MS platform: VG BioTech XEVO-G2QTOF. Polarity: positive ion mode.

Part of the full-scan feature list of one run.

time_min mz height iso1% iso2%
2.31 103.057 8.0e1 - -
2.42 163.037 3.2e2 - -
2.44 251.139 2.5e2 - -
2.45 135.047 3.8e1 - -
2.53 160.037 2.0e2 - -
2.54 160.040 2.2e2 - -
2.55 206.045 1.3e2 - -
2.66 163.038 1.5e3 - -
2.66 499.119 3.7e2 - -
2.66 709.201 2.6e2 50 -
2.66 517.141 1.4e2 - -
2.69 517.120 8.2e1 - -
2.75 692.190 1.2e2 - -
2.75 325.079 1.1e2 - -
2.75 297.080 9.1e1 - -
2.75 499.123 1.4e2 - -
2.75 157.048 1.0e2 - -
2.75 139.040 7.6e1 - -
2.75 447.124 6.9e1 - -
2.75 448.122 2.6e1 - -
2.76 175.058 1.1e2 - -
2.76 295.064 7.1e1 - -
2.76 499.133 1.5e2 - -
2.76 129.055 4.2e1 - -
2.77 517.131 1.9e2 - -
2.84 279.062 1.2e2 - -
2.85 297.078 2.0e2 - -
2.85 499.118 2.0e2 - -
2.85 709.226 9.1e1 - -
2.85 500.114 5.2e1 - -
2.85 175.059 4.9e1 - -
2.85 163.038 1.2e3 - -
2.85 338.085 3.6e1 - -
2.86 709.198 6.4e2 33 -
2.86 139.039 9.0e1 - -
2.87 499.126 2.9e2 - -
2.87 355.105 2.8e2 - -
2.87 692.200 1.3e2 - -
2.87 273.057 9.3e1 - -
2.88 517.128 1.3e2 - -
2.89 447.113 1.0e3 15 -
2.89 691.185 3.0e2 35 -
2.89 296.062 1.8e2 - -
2.89 337.091 1.6e2 - -
2.89 295.056 1.4e2 - -
2.90 269.082 7.8e1 - -
2.90 343.079 4.9e1 - -
2.91 325.066 1.1e2 - -
2.91 449.131 5.2e1 - -
3.08 145.028 3.8e3 - -
3.08 107.049 2.9e2 - -
3.08 118.041 8.0e1 - -
3.09 163.038 8.3e3 13 1
3.09 135.043 2.4e3 10 -
3.09 117.033 2.1e3 7 -
3.09 89.038 1.4e3 - -
3.09 77.038 1.6e2 - -
3.09 79.053 1.1e2 - -
3.11 107.047 1.7e2 - -
3.11 118.033 6.1e1 - -
3.17 90.041 7.8e1 - -
3.18 117.036 1.8e2 - -
3.32 163.035 1.4e2 - -
3.39 117.033 6.3e2 - -
3.39 89.038 5.4e2 - -
3.40 163.038 2.9e3 13 -
3.40 135.044 8.3e2 - -
3.40 145.028 9.9e2 - -
3.41 107.047 1.6e2 - -
3.41 118.038 6.4e1 - -
3.45 240.159 1.8e3 - -
3.45 96.082 1.5e2 - -
3.46 140.106 7.8e2 - -
3.54 235.181 1.6e3 24 -
3.55 86.097 9.2e2 13 -
3.63 934.258 2.0e2 - -
3.64 803.207 1.7e2 - -
3.64 935.238 1.1e2 - -
3.64 803.231 7.0e1 - -
3.64 777.250 2.3e1 - -
3.65 639.132 1.1e2 - -
3.65 852.277 9.0e1 - -
3.65 854.285 4.3e1 - -
3.65 933.259 5.0e2 - -
3.65 803.192 2.2e2 - -
3.65 852.290 2.1e2 - -
3.65 935.268 1.3e2 - -
3.65 700.179 6.7e1 - -
3.65 934.281 1.5e2 - -
3.66 857.209 3.8e1 - -
3.66 932.237 1.7e3 38 18
3.66 805.191 5.9e1 - -
3.66 852.258 8.5e1 - -
3.67 803.203 3.5e2 - -
3.67 639.120 6.4e1 - -
3.68 854.266 3.1e1 - -
3.68 639.099 2.3e1 - -
3.68 835.274 1.3e2 - -
3.68 933.189 7.7e1 - -
3.68 639.120 6.4e1 - -
